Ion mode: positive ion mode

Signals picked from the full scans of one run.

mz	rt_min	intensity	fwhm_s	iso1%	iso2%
391.284	9.62	3.4e5	176	-	-
143.959	9.62	3.2e5	57	-	-
220.042	9.62	2.5e5	25	-	-
312.069	9.62	2.5e5	57	-	-
248.034	9.62	2.0e5	22	-	-
225.091	9.67	3.4e5	44	-	-
270.021	9.67	2.7e5	38	-	-
219.031	9.67	2.2e5	41	-	-
218.102	9.67	2.1e5	19	-	-
114.984	9.67	1.8e5	35	-	-
175.018	9.67	1.5e5	28	-	-
204.016	9.67	1.4e5	19	-	-
234.096	9.72	4.7e5	41	-	-
188.067	9.72	3.4e5	63	-	-
179.062	9.72	2.4e5	25	-	-
156.010	9.72	1.9e5	60	-	-
270.022	9.77	5.7e5	50	-	-
227.016	9.77	5.0e5	122	-	-
169.045	9.77	2.1e5	35	-	-
203.085	9.77	1.9e5	28	-	-
186.058	9.82	4.2e5	116	-	-
177.992	9.82	4.1e5	25	-	-
172.018	9.82	2.8e5	50	-	-
202.011	9.82	2.3e5	88	-	-
199.013	9.82	2.1e5	69	-	-
221.047	9.82	2.1e5	22	-	-
126.998	9.82	1.8e5	28	-	-
176.984	9.88	4.0e5	50	-	-
170.033	9.88	2.4e5	16	-	-
168.051	9.88	1.9e5	88	-	-
182.985	9.93	7.4e5	25	-	-
186.981	9.93	5.3e5	50	-	-
197.014	9.93	3.0e5	154	-	-
220.043	9.93	2.5e5	28	-	-
337.974	9.93	1.8e5	28	-	-
170.066	9.93	1.6e5	53	-	-
293.174	9.93	1.6e5	56	-	-
174.034	9.98	6.0e5	35	-	-
159.969	9.98	4.3e5	85	-	-
275.164	9.98	3.4e5	35	-	-
143.001	9.98	2.5e5	85	-	-
156.991	9.98	2.2e5	19	-	-
234.096	10.03	3.2e5	19	-	-
156.990	10.03	2.1e5	116	-	-
169.045	10.03	1.5e5	25	-	-
236.034	10.09	7.9e5	25	-	-
177.992	10.09	4.4e5	22	-	-
170.032	10.09	3.7e5	22	-	-
225.091	10.09	3.3e5	85	-	-
134.987	10.09	2.6e5	53	-	-
201.976	10.09	2.0e5	78	-	-
139.988	10.09	1.7e5	100	-	-
432.280	10.14	6.4e5	13	-	-
202.016	10.14	5.9e5	47	-	-
144.958	10.14	2.8e5	63	-	-
183.078	10.14	2.2e5	38	-	-
175.977	10.14	2.1e5	35	-	-
113.964	10.19	2.7e5	31	-	-
193.052	10.19	1.9e5	22	-	-
116.049	10.19	1.8e5	60	-	-
218.043	10.24	6.7e5	28	-	-
185.066	10.24	4.1e5	129	-	-
205.016	10.24	3.8e5	25	-	-
158.524	10.24	3.1e5	116	-	-
234.018	10.24	3.0e5	53	-	-
298.017	10.30	5.3e5	25	-	-
285.154	10.30	3.2e5	41	-	-
203.081	10.30	3.2e5	28	-	-
171.099	10.30	2.8e5	25	-	-
156.991	10.30	2.5e5	41	-	-
158.524	10.30	2.5e5	173	-	-
107.043	10.30	1.9e5	53	-	-
218.044	10.35	7.8e5	57	-	-
113.976	10.35	2.2e5	63	-	-
286.017	10.35	1.5e5	25	-	-
189.097	10.40	5.0e5	44	-	-
176.984	10.40	4.2e5	41	-	-
253.954	10.40	3.2e5	38	-	-
149.519	10.40	2.3e5	107	-	-
145.034	10.40	2.2e5	53	-	-
298.017	10.45	6.1e5	25	-	-
186.981	10.45	5.0e5	50	-	-
170.032	10.45	3.6e5	38	-	-
159.969	10.45	3.0e5	19	-	-
156.011	10.45	2.1e5	41	-	-
182.985	10.50	7.6e5	28	-	-
175.018	10.50	3.6e5	50	-	-
185.985	10.50	2.3e5	41	-	-
191.036	10.50	1.7e5	25	-	-
145.565	10.56	4.7e5	31	-	-
172.018	10.56	3.4e5	50	-	-
273.980	10.56	2.9e5	88	-	-
154.990	10.56	2.3e5	94	-	-
145.966	10.56	1.6e5	19	-	-
174.034	10.61	5.2e5	44	-	-
184.985	10.61	4.2e5	75	-	-
355.631	10.61	2.8e5	31	-	-
216.045	10.61	2.7e5	119	-	-
134.987	10.61	1.9e5	50	-	-
1496.985	10.61	1.9e5	28	-	-
170.066	10.61	1.7e5	28	-	-
261.074	10.61	1.5e5	31	-	-
202.016	10.66	7.5e5	25	-	-
160.990	10.66	5.5e5	56	-	-
186.058	10.66	5.1e5	35	-	-
110.020	10.66	4.6e5	38	-	-
275.164	10.66	3.0e5	57	-	-
168.051	10.66	1.9e5	47	-	-
218.025	10.66	1.8e5	22	-	-
288.032	10.71	7.4e5	38	-	-
759.267	10.71	5.9e5	41	-	-
270.022	10.71	5.5e5	56	-	-
143.959	10.71	3.6e5	75	-	-
219.031	10.71	2.8e5	94	-	-
199.013	10.71	2.3e5	35	-	-
127.024	10.71	2.2e5	129	-	-
203.000	10.77	4.9e5	35	-	-
569.182	10.77	4.8e5	47	-	-
219.027	10.77	4.6e5	88	-	-
253.954	10.77	2.7e5	44	-	-
182.985	10.82	8.0e5	31	-	-
216.028	10.82	3.7e5	28	-	-
275.164	10.82	3.6e5	47	-	-
203.000	10.87	3.4e5	16	-	-
203.085	10.87	3.1e5	53	-	-
144.958	10.87	2.2e5	38	-	-
174.021	10.87	1.8e5	35	-	-
176.984	10.92	3.9e5	19	-	-
189.097	10.92	3.2e5	47	-	-
159.969	10.92	3.2e5	44	-	-
158.524	10.92	2.7e5	151	-	-
234.018	10.92	2.5e5	31	-	-
185.985	10.92	2.4e5	35	-	-
171.099	10.92	1.6e5	25	-	-
270.022	10.98	5.7e5	25	-	-
186.981	10.98	3.6e5	28	-	-
379.014	10.98	3.4e5	129	-	-
140.996	10.98	2.5e5	72	-	-
142.979	10.98	2.3e5	148	-	-
189.079	10.98	1.7e5	31	-	-
100.636	10.98	1.7e5	47	-	-
158.974	11.03	6.0e5	47	-	-
177.992	11.03	3.9e5	50	-	-
116.049	11.03	2.8e5	75	-	-
285.154	11.03	2.7e5	123	-	-
236.167	11.03	2.1e5	41	-	-
170.066	11.03	2.0e5	50	-	-
241.884	11.03	1.7e5	25	-	-
130.979	11.08	2.3e5	101	-	-
196.006	11.08	1.5e5	19	-	-
218.044	11.13	7.9e5	16	-	-
202.016	11.13	6.8e5	35	-	-
134.987	11.13	2.6e5	113	-	-
216.028	11.13	2.3e5	22	-	-
337.975	11.19	2.2e5	57	-	-
202.011	11.24	2.1e5	16	-	-
312.069	11.24	2.0e5	66	-	-
145.966	11.24	1.9e5	41	-	-
100.510	11.24	1.4e5	44	-	-
170.033	11.29	4.6e5	38	38	-
216.028	11.29	3.6e5	57	-	-
116.049	11.29	2.5e5	50	-	-
157.083	11.29	2.5e5	79	-	-
217.107	11.29	2.2e5	41	-	-
135.102	11.29	1.7e5	41	-	-
182.985	11.34	7.6e5	13	-	-
200.000	11.34	5.5e5	141	-	-
172.018	11.34	3.1e5	138	-	-
347.999	11.34	2.6e5	41	-	-
175.977	11.34	2.1e5	75	-	-
236.168	11.34	2.0e5	31	-	-
187.081	11.39	7.9e5	25	-	-
188.067	11.39	4.5e5	57	-	-
253.954	11.39	2.7e5	38	-	-
155.003	11.39	2.1e5	28	-	-
145.034	11.39	1.5e5	22	-	-
241.203	11.45	4.8e5	35	-	-
298.016	11.45	4.8e5	38	-	-
203.086	11.45	3.1e5	50	-	-
134.987	11.45	3.1e5	32	-	-
168.051	11.45	2.6e5	129	-	-
355.631	11.45	1.9e5	28	-	-
202.016	11.50	5.1e5	38	-	-
185.985	11.50	2.3e5	16	-	-
179.559	11.50	1.9e5	41	-	-
179.061	11.50	1.9e5	88	-	-
219.019	11.55	6.4e5	101	-	-
251.185	11.55	5.4e5	19	-	-
113.964	11.55	2.1e5	44	-	-
169.045	11.55	1.9e5	53	-	-
237.091	11.55	1.7e5	28	-	-
298.017	11.60	6.1e5	44	-	-
186.981	11.60	6.0e5	44	-	-
174.034	11.60	5.8e5	76	-	-
189.097	11.60	5.5e5	16	-	-
110.020	11.60	4.7e5	47	-	-
217.107	11.60	4.2e5	19	-	-
177.992	11.60	4.0e5	28	-	-
176.984	11.60	4.0e5	41	-	-
203.000	11.60	3.9e5	76	-	-
